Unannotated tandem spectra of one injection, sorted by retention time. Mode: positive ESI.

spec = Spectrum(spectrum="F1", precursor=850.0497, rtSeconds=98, mz_values=[807.9995,809.0107,227.9288,675.9781,299.9312,211.9993,809.9892,808.9340,339.9369,479.9321,530.0053,502.0207,388.9731,543.9509,634.1069,155.9839,339.4202,460.9855], intensity_values=[100.00,15.10,11.40,11.10,9.55,7.86,7.86,7.70,6.78,6.78,6.47,6.32,6.16,6.16,6.16,6.01,6.01,5.86])

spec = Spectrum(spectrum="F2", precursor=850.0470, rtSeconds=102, mz_values=[808.0037,809.0134,245.9391,317.9402,320.9142,210.9244,319.9442,675.9804,246.9195,452.9342,657.9711,674.7260,238.9558,809.9220,266.9234,362.7772,451.9655,175.9724], intensity_values=[100.00,30.25,16.02,12.94,10.36,7.93,7.60,7.45,7.12,6.47,6.47,6.47,6.31,6.31,6.15,6.15,6.15,5.83])

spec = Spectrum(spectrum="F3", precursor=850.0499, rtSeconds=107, mz_values=[808.0051,227.9274,808.9904,675.9822,245.9335,299.9367,695.9673,655.9730,676.9973,543.9595,715.4037,564.9388,304.0456,432.9466,122.0261,226.9201,359.9674,584.3814], intensity_values=[100.00,37.13,27.73,20.04,16.59,16.33,13.61,13.37,12.62,11.88,11.88,11.63,11.39,11.39,11.14,11.14,10.89,9.41])

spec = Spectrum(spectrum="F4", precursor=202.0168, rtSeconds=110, mz_values=[159.9711,141.9584,156.1457,118.9437,179.0211,141.9390,146.9382,108.9592,161.0116,113.9649,158.9764,111.0430,145.0229,135.0113,149.0111,142.9794,125.9909,83.0857], intensity_values=[100.00,47.02,35.16,30.59,28.76,28.32,25.56,24.66,23.29,20.54,20.54,20.09,18.73,18.26,17.35,16.44,15.06,14.61])

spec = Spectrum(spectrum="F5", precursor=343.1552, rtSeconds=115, mz_values=[105.0341,163.0784,324.1062,306.0998,164.0824,120.0812,265.0010,141.0907,225.1483,322.8776,308.9874,191.9734,91.0528,269.0444,296.1274,152.0630,212.9827,324.0305], intensity_values=[100.00,98.93,40.77,33.57,20.56,15.47,9.31,8.26,8.26,8.26,7.38,6.85,6.68,6.68,6.68,6.33,6.15,6.15])

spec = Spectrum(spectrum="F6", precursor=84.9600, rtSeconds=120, mz_values=[84.9591,84.0467,85.0656,84.0156], intensity_values=[100.00,28.42,16.60,15.50])

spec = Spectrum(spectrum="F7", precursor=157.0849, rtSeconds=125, mz_values=[157.0827,142.9868,97.0664,84.9569,112.0296,140.9618,133.0199,141.0553,99.0849,123.0722,112.0759,98.9751,141.9568,153.9549,130.1089,132.0435,138.0113,146.9972], intensity_values=[100.00,38.06,34.42,23.49,17.00,16.60,15.38,15.38,14.98,14.98,14.58,14.17,13.35,12.95,11.74,11.33,8.50,8.50])

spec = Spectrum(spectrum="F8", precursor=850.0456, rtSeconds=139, mz_values=[808.0008,675.9794,808.9991,245.9367,227.9264,185.9536,807.9062,229.9115,185.0860,184.9716,210.9211,328.9143,288.0027,778.5822,693.9868,644.8756,223.9303,248.9154], intensity_values=[100.00,32.06,27.03,17.68,14.04,12.65,11.96,9.01,8.84,8.67,8.49,8.32,7.62,7.62,7.45,6.93,6.76,6.76])

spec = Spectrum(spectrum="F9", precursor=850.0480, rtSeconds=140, mz_values=[808.0029,808.9997,675.9943,342.9282,283.0103,299.9387,451.9574,481.0168,154.9972,846.0521,236.9542,225.9295,544.8085,134.9995,153.0039,552.7328,675.9543,710.0510], intensity_values=[100.00,37.67,13.17,8.28,7.94,7.94,7.94,7.94,7.43,7.43,7.09,6.93,6.76,6.59,6.42,6.25,6.25,6.25])

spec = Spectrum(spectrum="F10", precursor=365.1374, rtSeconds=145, mz_values=[365.1375,233.0825,243.1114,245.0802,277.9603,338.9531,262.0154,157.0776,156.9518,176.0918,216.9454,229.0987,165.0747,288.1080,248.9548,234.0881,274.9837,297.2172], intensity_values=[100.00,10.18,5.09,4.82,4.73,4.73,4.55,4.28,4.11,3.84,3.84,3.75,3.48,3.48,3.39,3.31,3.21,3.21])

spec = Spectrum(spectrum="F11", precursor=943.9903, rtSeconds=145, mz_values=[944.0003,523.8527,422.9774,284.8988,378.8523,410.9372,589.3613,713.4678,911.0420,828.9340,848.0647,860.8101,267.0591,495.8842,515.5292,738.8841,230.1047,245.9302], intensity_values=[100.00,14.58,13.56,13.22,13.22,13.22,12.88,11.19,10.85,10.51,10.17,10.17,9.83,9.83,9.16,9.16,8.81,8.81])

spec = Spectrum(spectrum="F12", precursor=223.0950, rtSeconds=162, mz_values=[223.0963,130.0653,83.0496,121.1035,99.0432,119.0888,180.0711,167.0689,159.0316,197.0473,118.9696,158.1019,211.0531,148.0757,125.0233,129.0951,204.1383,217.0195], intensity_values=[100.00,7.24,6.28,6.20,5.06,4.54,4.45,4.28,4.01,3.84,3.75,3.75,3.67,3.49,3.40,3.40,3.40,3.40])

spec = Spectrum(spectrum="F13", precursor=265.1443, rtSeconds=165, mz_values=[265.1472,193.0869,145.0640,105.0915,126.0570,120.0805,122.0617,159.1174,191.0689,219.1384,133.0656,99.0448,109.0687,187.1153,190.0640,210.0971,119.0817,211.1106], intensity_values=[100.00,45.29,27.37,25.46,24.22,22.33,21.07,21.07,21.07,20.43,20.13,19.49,19.18,19.18,19.18,19.18,18.87,18.87])

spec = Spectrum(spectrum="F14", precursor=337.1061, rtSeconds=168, mz_values=[337.1074,249.1159,335.2367,335.1933,136.0683,317.1702,277.1903,149.1194,130.0704,317.1400,167.0727,291.1781,202.0791,85.0646,221.1049,300.1810,319.1619,165.0906], intensity_values=[100.00,8.16,8.03,5.96,5.37,5.37,5.25,4.92,4.73,4.34,4.21,4.21,4.14,4.02,3.88,3.56,3.50,3.43])

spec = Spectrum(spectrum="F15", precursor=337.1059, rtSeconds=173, mz_values=[337.1061,89.0579,169.0397,335.1932,84.0825,318.1733,317.1636,123.0923,181.0457,239.1710,243.1011,172.1125,319.1983,87.0441,307.1312,249.1163,251.1508,93.0706], intensity_values=[100.00,9.09,8.68,7.90,5.87,5.09,4.43,4.25,4.19,4.07,4.07,4.01,3.89,3.77,3.77,3.59,3.35,3.29])

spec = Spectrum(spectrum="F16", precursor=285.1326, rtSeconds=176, mz_values=[285.1314,128.0730,168.1395,172.0604,159.0674,99.0473,136.0753,174.0771,253.1726,242.1781,105.0338,107.0869,151.1098,252.1679,85.0659,118.0636,265.1328,283.1398], intensity_values=[100.00,12.99,11.35,9.71,9.10,8.28,8.28,8.07,8.07,7.98,7.87,7.06,6.75,6.54,6.44,6.24,6.03,6.03])

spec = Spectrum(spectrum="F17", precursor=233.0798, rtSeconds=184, mz_values=[233.0805,84.9584,151.0453,188.9743,189.1009,172.8824,91.0562,99.9852,192.0923,165.0666,201.0962,221.0947,226.1201,175.1106,210.1099,180.9807,125.1364,137.0267], intensity_values=[100.00,19.37,14.11,14.11,12.68,11.72,11.00,11.00,11.00,10.28,9.57,9.57,9.57,9.33,9.09,8.85,8.61,8.61])

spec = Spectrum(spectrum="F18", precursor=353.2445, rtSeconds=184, mz_values=[353.2445,351.2159,221.1657,335.2361,351.1827,239.1750,336.2356,307.1967,333.2047,153.0962,119.0504,97.0645,190.1639,197.8500,304.2044,197.1304,129.0709,151.0761], intensity_values=[100.00,67.24,26.83,25.76,16.36,10.06,7.28,4.87,3.69,3.59,3.26,3.17,2.98,2.98,2.93,2.84,2.79,2.79])

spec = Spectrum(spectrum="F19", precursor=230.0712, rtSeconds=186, mz_values=[105.0337,150.0640,230.0713,149.0601,215.0233,197.0145,179.0024,106.0371,160.9917,207.0552,225.0681,181.0395,77.0384,163.0298,145.0196,117.0012,184.0048], intensity_values=[100.00,33.30,30.22,25.76,21.55,20.74,18.99,18.58,17.91,12.84,9.52,7.53,7.42,6.42,3.62,3.12,3.01])

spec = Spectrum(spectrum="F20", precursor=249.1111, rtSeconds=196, mz_values=[249.1109,93.0733,154.1232,166.9788,142.0916,193.0237,151.0358,163.0762,178.0933,110.0851,113.0494,167.1108,106.0749,147.9572,161.0683,216.7607,120.0824,125.0573], intensity_values=[100.00,7.57,6.49,5.51,5.19,5.19,5.08,5.08,4.86,4.54,4.54,4.43,4.22,4.22,4.22,4.22,4.11,4.11])

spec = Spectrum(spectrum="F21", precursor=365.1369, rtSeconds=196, mz_values=[365.1387,363.1798,170.0998,122.0793,137.0918,195.0953,222.1034,125.0951,273.0979,203.0813,173.1235,175.1239,143.1035,153.0909,247.0959,346.1703,205.0923,363.2589], intensity_values=[100.00,7.62,7.11,5.42,5.42,5.33,5.17,5.08,4.83,4.74,4.57,4.57,4.49,4.49,4.49,4.49,4.40,4.23])

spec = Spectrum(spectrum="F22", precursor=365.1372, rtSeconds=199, mz_values=[365.1371,363.1690,363.2148,85.0305,331.1678,294.1671,93.0697,121.0853,195.1034,207.1516,111.0913,311.2470,263.2174,155.1066,108.0850,134.0992,193.0913,152.0886], intensity_values=[100.00,9.55,7.28,6.57,5.63,5.16,4.77,4.69,4.62,4.62,4.54,4.23,4.15,4.07,3.68,3.60,3.60,3.52])

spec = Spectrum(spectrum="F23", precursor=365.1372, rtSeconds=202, mz_values=[365.1393,363.2263,363.1845,83.0491,217.1432,141.0909,291.1195,331.1880,235.1016,318.2089,186.1179,157.1073,225.1631,244.0920,109.0707,125.0978,305.1754,117.0364], intensity_values=[100.00,11.07,10.60,7.98,7.98,7.86,7.50,6.90,6.67,6.43,5.83,5.71,5.71,5.59,5.47,5.47,5.36,5.24])

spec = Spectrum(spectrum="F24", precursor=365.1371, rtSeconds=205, mz_values=[365.1374,363.2235,95.0849,288.1068,237.1977,219.0676,244.0958,261.1182,170.0908,244.1235,291.2070,363.2669,121.0309,261.1515,349.1976,121.1030,153.0395,233.0797], intensity_values=[100.00,8.83,7.52,5.92,5.26,5.17,4.98,4.89,4.70,4.70,4.70,4.51,4.42,4.42,4.42,4.32,4.32,4.32])

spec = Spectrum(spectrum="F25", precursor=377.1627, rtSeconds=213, mz_values=[258.1025,179.0025,197.0123,160.9911,105.0342,197.0841,215.0238,206.0905,295.0864,259.1070,191.0615], intensity_values=[100.00,14.51,13.72,12.93,8.89,8.68,7.55,5.91,5.77,4.72,3.24])

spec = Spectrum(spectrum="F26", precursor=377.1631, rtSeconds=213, mz_values=[258.1031,197.0134,179.0035,160.9925,215.0245,197.0862,105.0335,206.0884,259.1054,295.0857,277.0766], intensity_values=[100.00,14.76,14.06,12.93,9.69,9.65,7.81,7.62,6.45,6.03,3.85])

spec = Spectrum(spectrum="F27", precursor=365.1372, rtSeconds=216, mz_values=[365.1390,363.1810,81.0697,236.1676,95.0867,363.2251,165.0577,160.9953,222.0804,109.0684,91.0527,150.1338,311.0573,152.0422,177.1412,209.1197,149.1441,263.1323], intensity_values=[100.00,14.84,10.25,9.46,8.01,8.01,6.57,6.44,6.18,5.91,5.78,5.78,5.78,5.65,5.65,5.65,5.52,5.52])

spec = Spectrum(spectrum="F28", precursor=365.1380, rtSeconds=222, mz_values=[365.1407,363.2135,317.1595,343.7399,159.0983,214.1291,197.0165,108.9656,230.1555,363.2961,147.0792,251.1242,321.2196,172.1198,124.1162,307.2359,114.1281,282.1533], intensity_values=[100.00,11.70,10.35,9.48,7.64,7.64,7.02,6.03,5.91,5.91,5.66,5.66,5.66,5.29,5.17,5.17,4.93,4.93])

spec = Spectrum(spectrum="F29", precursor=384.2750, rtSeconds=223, mz_values=[384.2790,93.0693,107.0886,163.1452,282.0735,108.0900,181.0543,81.0684,83.0877,121.1023,168.1034,382.1933,97.1078,136.1202,250.0852,105.0690,167.1167,297.9800], intensity_values=[100.00,15.36,15.06,13.16,11.25,10.38,9.94,9.65,9.21,8.77,8.77,8.48,7.31,6.87,6.73,6.58,6.29,6.29])

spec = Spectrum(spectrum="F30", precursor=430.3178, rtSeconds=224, mz_values=[430.3157,125.0959,149.1325,95.0865,81.0694,239.1537,350.1834,144.1023,165.1323,207.0565,228.1661,343.1388,123.0855,117.0712,215.1180,241.1105,192.1810,353.2322], intensity_values=[100.00,9.29,9.29,9.17,8.56,8.20,7.24,6.76,6.63,6.51,6.27,6.27,6.15,6.03,6.03,6.03,5.79,5.67])

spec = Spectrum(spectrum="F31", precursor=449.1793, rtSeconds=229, mz_values=[449.1787,429.2535,241.1427,139.1113,245.1373,446.2963,82.9914,333.0972,179.0039,411.2354,259.1582,163.0757,328.1186,345.1825,105.0339,121.1039,115.0522,149.1083], intensity_values=[100.00,11.36,9.51,9.19,9.03,7.01,5.96,5.48,4.83,4.83,4.75,4.67,4.67,4.51,4.35,4.35,4.27,4.27])

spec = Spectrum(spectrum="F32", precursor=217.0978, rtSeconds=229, mz_values=[217.0960,105.0317,97.1015,215.0261,196.1019,193.0088,169.0592,162.0647,177.0228,164.0711,156.0625,96.0522,135.0569,197.1062,123.0787,141.0005,155.1021,94.9797], intensity_values=[100.00,18.79,13.07,12.74,9.80,8.66,8.33,8.17,7.84,7.68,7.51,7.35,7.03,7.03,6.86,6.70,6.70,6.54])

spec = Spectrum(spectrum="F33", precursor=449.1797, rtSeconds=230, mz_values=[449.1821,149.0589,429.2538,121.1011,446.2585,139.1140,93.0703,109.1023,125.0992,179.0042,105.0722,429.3088,95.0864,176.0561,195.0697,447.2599,135.1175,317.1813], intensity_values=[100.00,12.37,11.58,8.54,8.44,6.87,6.77,6.18,5.89,5.69,5.59,5.40,5.10,4.61,4.51,4.51,4.42,4.42])

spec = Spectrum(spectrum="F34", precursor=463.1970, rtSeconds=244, mz_values=[463.1972,461.2814,261.1100,249.1573,347.1176,425.2513,461.2476,364.0288,302.1743,168.0324,184.1137,285.1292,122.0389,270.2131,367.1774,420.2162,147.0432,203.0277], intensity_values=[100.00,10.91,8.00,5.00,4.83,4.66,4.58,4.50,4.41,3.75,3.75,3.75,3.66,3.58,3.58,3.58,3.50,3.50])

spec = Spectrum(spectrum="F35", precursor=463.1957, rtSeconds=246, mz_values=[463.1929,461.2830,461.2552,114.0390,189.1411,163.0785,203.1429,195.0404,119.0878,139.0595,448.6983,125.0987,298.1565,396.1159,183.0871,98.0602,319.0545,133.1074], intensity_values=[100.00,15.14,11.76,9.99,9.50,9.01,8.86,8.05,7.73,7.73,7.57,7.41,7.41,7.41,7.24,6.92,6.92,6.76])

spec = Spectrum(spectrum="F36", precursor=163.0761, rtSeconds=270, mz_values=[105.0329,163.0744,77.0390,135.1159,141.0181,121.0279,84.9578,144.9941,120.9129,120.0910,106.0388], intensity_values=[100.00,89.89,14.49,8.61,7.98,7.78,7.56,7.14,6.93,5.46,4.20])

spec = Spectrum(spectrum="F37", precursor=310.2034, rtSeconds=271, mz_values=[310.2059,264.1587,194.0821,218.1540,83.0481,277.2169,110.0590,265.1674,131.0065,162.0951,135.1159,105.0707,166.0900,128.0646,251.1280,251.2054,105.0342,168.1456], intensity_values=[100.00,53.71,25.71,24.43,21.63,20.86,20.61,19.85,15.77,15.77,14.50,13.49,13.23,12.72,12.72,12.47,11.71,11.19])

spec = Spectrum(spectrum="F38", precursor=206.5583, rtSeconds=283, mz_values=[105.0335,160.9924,197.0136,179.0020,106.0387,77.0384,147.9846,189.1262,165.9941,83.0463,95.0504,149.0703,192.9642,194.9677,116.9968,119.0839,182.9988,152.0648], intensity_values=[100.00,20.24,20.10,12.98,11.68,10.38,7.78,6.74,6.62,5.32,4.93,4.67,4.67,4.67,4.54,4.28,3.63,3.50])

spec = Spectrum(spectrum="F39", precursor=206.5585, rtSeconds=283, mz_values=[105.0342,179.0033,197.0151,160.9952,106.0354,147.9841,81.0331,169.9940,180.0033,77.0393,132.0597,198.0058], intensity_values=[100.00,27.54,27.29,15.19,11.27,5.68,3.99,3.91,3.76,3.53,3.14,3.07])

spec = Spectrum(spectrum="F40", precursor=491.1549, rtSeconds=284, mz_values=[334.0976,149.0609,105.0340,335.1013,160.9917,179.0030,197.0134,215.0240], intensity_values=[100.00,13.85,13.39,9.06,4.45,4.44,3.77,3.48])

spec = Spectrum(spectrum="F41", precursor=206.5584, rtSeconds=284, mz_values=[105.0340,197.0128,179.0020,77.0372,204.0544,184.0074,149.0696,160.9914,195.0578,150.9842,94.0688,165.0263,191.1417,104.9837,139.0116], intensity_values=[100.00,22.01,16.28,11.65,10.27,10.17,5.92,5.73,5.23,4.44,4.15,3.75,3.65,3.56,3.45])

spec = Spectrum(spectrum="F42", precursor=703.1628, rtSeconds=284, mz_values=[407.0582,160.9919,179.0014,389.0478,149.0600,215.0227,409.0539,197.0130,408.0594,285.0649,267.0515,147.9812,249.0468,371.0860,390.0450,391.0451,180.0079,408.2128], intensity_values=[100.00,52.25,40.67,28.69,28.34,24.80,24.41,22.63,19.42,15.36,15.03,12.54,9.64,8.40,7.28,7.22,4.72,4.40])

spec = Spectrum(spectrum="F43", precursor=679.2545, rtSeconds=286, mz_values=[365.1388,337.1078,366.1427,338.1107,179.0005,619.2158,197.0128,149.0645,620.1990,192.8779,372.0916,205.1250,125.0595,267.0566,636.1920,160.9890,213.1105,233.0385], intensity_values=[100.00,72.41,19.07,11.62,10.78,9.95,6.77,6.69,6.35,6.02,5.94,5.35,5.27,5.02,5.02,4.77,4.35,4.35])

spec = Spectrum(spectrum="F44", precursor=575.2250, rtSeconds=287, mz_values=[337.1059,261.1092,338.1079,197.0098,262.1147,572.3538,263.0839,311.1159,573.3693,513.8630,307.2019,99.0822,159.1222,313.1106,534.1850,479.2663,542.8214,171.1151], intensity_values=[100.00,66.60,18.71,12.12,9.15,8.75,8.07,7.94,7.94,6.46,6.32,6.06,5.92,5.79,5.79,5.25,5.25,5.11])

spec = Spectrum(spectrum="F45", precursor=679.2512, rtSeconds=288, mz_values=[365.1384,337.1083,366.1436,179.0000,338.1099,619.2409,339.1396,245.2307,469.0496,238.9993,197.0121,142.1299,160.9974,196.1051,440.2747], intensity_values=[100.00,29.64,17.76,8.60,6.93,4.02,3.78,3.71,3.53,3.47,3.34,3.22,3.09,3.09,3.09])

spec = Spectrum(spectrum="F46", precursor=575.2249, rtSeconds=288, mz_values=[337.1045,261.1121,338.1117,262.1134,149.0582,311.1365,120.9574,227.1299,93.0681,294.2195,315.2280,483.3534,295.2428,320.9905,292.9895,98.8570,123.0434,123.1193], intensity_values=[100.00,52.05,13.89,12.98,10.53,9.92,9.16,8.25,7.94,7.94,7.18,7.03,6.72,6.72,6.57,6.41,6.26,6.26])

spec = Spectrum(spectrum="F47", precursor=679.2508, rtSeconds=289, mz_values=[365.1362,337.1079,366.1396,178.9998,338.1136,464.9476,367.1646,109.0991,676.3001,337.2768,216.1221,164.0832,245.0713,313.9930,326.6777,676.3947,160.9954,215.0255], intensity_values=[100.00,67.97,14.99,7.09,7.02,5.19,5.04,4.90,4.68,4.46,3.95,3.80,3.73,3.51,3.51,3.36,3.29,3.22])

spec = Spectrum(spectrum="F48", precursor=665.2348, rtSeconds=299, mz_values=[351.1216,337.1071,352.1213,338.1122,97.1003,367.2452,367.1780,88.0499,519.9525,395.2115,191.1402,535.1501,636.0485,623.1528,82.0710,131.0698,157.0213,221.1319], intensity_values=[100.00,72.56,15.99,9.09,5.17,4.78,4.54,4.15,4.07,3.92,3.84,3.76,3.76,3.68,3.60,3.60,3.60,3.53])

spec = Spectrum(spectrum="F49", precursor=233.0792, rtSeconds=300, mz_values=[233.0814,91.0545,179.0030,189.1482,119.0540,105.0355,113.9632,102.9432,203.1162,86.9467,109.0606,115.0077,201.1061,95.0486,119.0179,160.1178,84.9587,119.0874], intensity_values=[100.00,14.99,13.62,13.07,11.44,11.17,11.17,10.35,10.08,9.81,9.54,9.27,8.99,8.72,8.72,8.72,8.17,8.17])

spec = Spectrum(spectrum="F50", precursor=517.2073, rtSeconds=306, mz_values=[149.0607,105.0343,193.0881,150.0645,113.0599,351.1441], intensity_values=[100.00,20.98,17.42,14.99,4.60,4.54])

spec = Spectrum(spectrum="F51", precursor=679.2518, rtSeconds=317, mz_values=[337.1060,365.1377,338.1111,366.1429], intensity_values=[100.00,52.88,21.81,9.92])

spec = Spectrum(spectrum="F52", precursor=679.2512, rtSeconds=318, mz_values=[337.1059,365.1374,338.1094,366.1424], intensity_values=[100.00,58.84,22.44,13.77])

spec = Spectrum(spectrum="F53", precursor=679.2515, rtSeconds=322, mz_values=[365.1373,337.1066,366.1415,338.1097,676.9040,676.4006], intensity_values=[100.00,64.94,24.72,13.07,4.21,3.48])

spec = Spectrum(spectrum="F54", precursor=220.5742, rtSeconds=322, mz_values=[105.0346,197.0136,215.0250,106.0375,178.9975,160.9880,182.9872,206.1060,105.0740,179.9681,77.0412,218.0707,154.9787,173.0511,191.0221,194.1165,213.9923,126.9827], intensity_values=[100.00,27.15,20.32,15.28,11.49,10.35,7.45,6.31,5.68,5.43,5.18,4.93,4.54,4.42,4.42,4.42,4.17,4.04])

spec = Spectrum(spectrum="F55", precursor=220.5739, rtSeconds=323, mz_values=[105.0336,179.0013,215.0249,197.0137,106.0416,160.9905,209.0651,108.9578,84.9643,218.0679,163.0768,193.1203,81.0355,77.0366,180.0082,196.1396,135.0744,185.0760], intensity_values=[100.00,35.55,34.35,31.15,12.68,11.25,6.28,5.57,5.33,4.86,4.74,4.27,4.03,3.91,3.91,3.91,3.67,3.67])

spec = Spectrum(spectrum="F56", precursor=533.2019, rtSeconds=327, mz_values=[362.1285,105.0335,163.0761,301.1105,503.1398,160.9922,179.0022,197.0128,363.1315,399.1133,215.0240,521.1481,504.1437,149.0612,106.0362], intensity_values=[100.00,55.22,33.81,25.68,17.38,11.60,10.33,10.31,10.31,7.84,6.19,5.14,4.51,3.97,3.52])

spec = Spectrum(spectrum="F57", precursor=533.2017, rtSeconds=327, mz_values=[362.1289,105.0341,163.0754,301.1109,503.1390,363.1324,160.9919,179.0027,197.0134,215.0235,399.1141,504.1447,106.0373,149.0601,319.0502], intensity_values=[100.00,46.85,35.79,22.23,14.78,13.75,13.00,11.88,11.07,8.47,6.30,4.17,3.86,3.42,3.05])

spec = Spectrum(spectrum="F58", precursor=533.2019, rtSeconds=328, mz_values=[362.1288,105.0339,163.0772,301.1103,503.1381,363.1330,160.9922,179.0037,197.0137,504.1429,521.1476,215.0245,164.0794,399.1116], intensity_values=[100.00,28.64,26.03,20.73,11.49,10.08,6.65,5.83,5.48,4.57,4.29,4.16,3.42,3.06])

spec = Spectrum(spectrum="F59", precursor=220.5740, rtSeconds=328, mz_values=[105.0337,179.0034,197.0132,163.0745,77.0371,215.0272,160.9936,81.0360,218.0778,168.0981,154.9792,147.9804,106.0346,137.0643,82.0362,124.9656,163.1137,201.0056], intensity_values=[100.00,51.42,31.03,23.63,13.96,13.49,11.69,9.07,8.59,7.52,7.04,6.92,6.32,6.32,5.73,5.49,5.13,5.13])

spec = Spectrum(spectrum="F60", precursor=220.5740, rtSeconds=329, mz_values=[105.0334,179.0031,197.0121,163.0783,160.9928,106.0379,132.9755,81.0327,218.0707,77.0383,161.9955,196.0762,215.0226,86.9528,131.0864], intensity_values=[100.00,34.01,28.69,17.87,17.18,11.33,10.29,7.06,6.19,6.02,5.58,4.62,3.57,3.40,3.05])

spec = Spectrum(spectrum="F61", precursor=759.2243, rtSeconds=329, mz_values=[435.0914,437.0904,160.9920,436.0952,163.0750,399.1123,197.0147,179.0016,215.0230,417.0804,381.1020,301.0403,105.0344,319.0499,99.0810,400.1150,419.0780,313.0537], intensity_values=[100.00,29.88,22.66,19.26,19.07,17.59,16.24,15.80,15.58,14.79,9.01,8.82,8.36,7.91,5.58,5.01,4.74,4.28])

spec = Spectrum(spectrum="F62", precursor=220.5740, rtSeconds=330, mz_values=[105.0336,179.0024,197.0140,160.9899,215.0257,77.0384,193.9573,204.1316,194.9732,165.0028,162.9920,167.0061,78.0395,165.0971,134.9879,163.0073,198.9474,199.0010], intensity_values=[100.00,17.18,14.42,12.90,11.29,10.72,5.50,5.12,5.03,4.36,3.80,3.70,3.60,3.32,3.23,3.23,3.04,3.04])

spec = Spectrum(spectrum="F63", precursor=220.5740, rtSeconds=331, mz_values=[105.0339,215.0217,106.0362,179.0036,160.9925,163.0756,81.0329,184.0042,219.0732,172.0001,218.0716,197.0133,153.0063,164.0795,209.0676], intensity_values=[100.00,26.05,12.28,7.82,6.79,6.79,6.40,5.75,5.17,4.72,4.46,3.62,3.30,3.30,3.04])

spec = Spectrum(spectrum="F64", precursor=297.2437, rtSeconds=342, mz_values=[169.1233,95.0862,297.2413,121.1013,109.1020,279.2332,127.1149,153.1286,209.1562,149.1319,81.0704,179.1434,91.0552,110.1051,155.1492,125.0966,133.0986,99.0796], intensity_values=[100.00,53.37,51.61,50.15,46.63,42.82,39.01,28.44,26.98,24.05,22.58,22.29,20.24,20.24,20.24,19.95,18.47,17.88])

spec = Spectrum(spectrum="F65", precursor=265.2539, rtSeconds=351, mz_values=[265.2556,247.2445,135.1168,83.0855,248.2470,81.0696,109.1015,95.0878,121.1017,97.0994,93.0699,111.0794,123.1182,137.1311,167.9557,125.1332,177.1632,163.1494], intensity_values=[100.00,71.97,30.47,24.66,24.19,21.90,20.52,19.60,18.99,18.69,17.15,13.64,13.32,11.94,10.26,10.11,9.50,9.34])

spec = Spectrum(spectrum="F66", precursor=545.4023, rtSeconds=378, mz_values=[545.4043,337.1058,338.1044,543.3945,487.3714,124.0813,95.0117,158.9347,222.1867,235.0835,531.4295,260.9501,245.1407,416.1789,153.0931,178.9760,373.1183,397.1537], intensity_values=[100.00,2.83,2.49,1.95,1.91,1.80,1.76,1.64,1.61,1.61,1.61,1.57,1.49,1.49,1.42,1.42,1.38,1.38])

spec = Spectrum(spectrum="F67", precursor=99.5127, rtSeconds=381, mz_values=[97.0099,98.0049,76.0180,86.9414], intensity_values=[100.00,20.45,12.89,8.69])

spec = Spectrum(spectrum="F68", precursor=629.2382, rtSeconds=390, mz_values=[629.2336,261.1092,133.0870,221.1427,557.3713,210.9941,611.4706,567.4183,627.4146,521.6771,180.0944,109.0250,177.1119,337.1078,163.0747,197.0483,425.3438,298.9795], intensity_values=[100.00,40.58,29.96,16.75,14.39,12.03,12.03,11.79,11.79,11.32,10.38,10.14,9.67,9.67,9.44,9.44,9.44,9.20])

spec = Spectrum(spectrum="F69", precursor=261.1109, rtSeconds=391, mz_values=[261.1130,116.9857,135.0054,151.0253,115.9666,179.1058,149.1350,173.1314,194.0040,244.1174,168.0618], intensity_values=[100.00,13.76,13.43,13.43,12.76,9.39,9.06,9.06,8.72,8.72,5.03])

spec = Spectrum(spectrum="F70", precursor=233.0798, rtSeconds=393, mz_values=[233.0794,105.0350,157.9801,218.0696,169.9760,175.9860,197.0092,187.0121,187.9914,165.0704,98.9603,121.9689,84.9502], intensity_values=[100.00,35.84,17.75,15.01,12.29,10.92,10.58,9.56,9.56,6.48,4.78,4.44,4.10])

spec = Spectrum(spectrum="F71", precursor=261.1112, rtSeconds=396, mz_values=[261.1138,165.0934,230.8673,81.0713,192.0916,243.8993,111.0448,156.9927,202.0882,155.9759,181.1301,197.0099], intensity_values=[100.00,19.60,16.47,12.55,12.55,12.16,10.98,10.98,8.63,7.45,7.45,4.71])

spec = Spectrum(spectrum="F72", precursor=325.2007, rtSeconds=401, mz_values=[325.1977,149.1333,193.2049,291.2704,92.0471,77.0025,171.1048,218.8704,279.9051,95.0873,97.9927,228.9125,163.9719,81.0672,221.9203,261.8567,124.0470,261.8938], intensity_values=[100.00,17.81,13.06,12.16,11.57,10.98,10.68,9.50,9.20,8.91,8.91,8.91,8.61,8.31,8.31,8.31,8.01,8.01])

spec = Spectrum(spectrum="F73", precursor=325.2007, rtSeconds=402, mz_values=[325.2041,261.8913,219.1062,263.8982,95.0854,285.0658,304.9388,215.0287,220.0851,77.0073,172.0832,189.1618,292.2706,117.9532,257.0850,279.9139,318.9225,308.2620], intensity_values=[100.00,27.76,11.77,11.77,9.88,9.41,8.94,8.70,8.70,8.47,8.00,7.53,7.53,7.06,7.06,7.06,7.06,6.82])

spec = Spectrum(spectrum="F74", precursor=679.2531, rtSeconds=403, mz_values=[677.4779,337.1051,365.1366,366.1426,135.1163,363.2506,481.1943,117.0686,155.1059,233.0099,229.0222,559.4052,133.1030,238.1008,677.6245,171.0664,451.2957,246.0013], intensity_values=[100.00,70.65,65.58,34.42,15.87,14.67,14.37,14.07,14.07,13.77,13.48,13.48,13.17,12.57,12.27,11.98,11.98,11.38])

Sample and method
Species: Homo sapiens
Mass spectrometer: maXis
Study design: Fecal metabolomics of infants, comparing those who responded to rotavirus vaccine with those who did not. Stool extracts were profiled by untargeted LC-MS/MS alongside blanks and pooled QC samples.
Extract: 90% ethanol
Material: stool
Treatment: antibiotic use: <1 week
Cesarean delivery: No
Clinical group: rotavirus vaccine non-responder
Data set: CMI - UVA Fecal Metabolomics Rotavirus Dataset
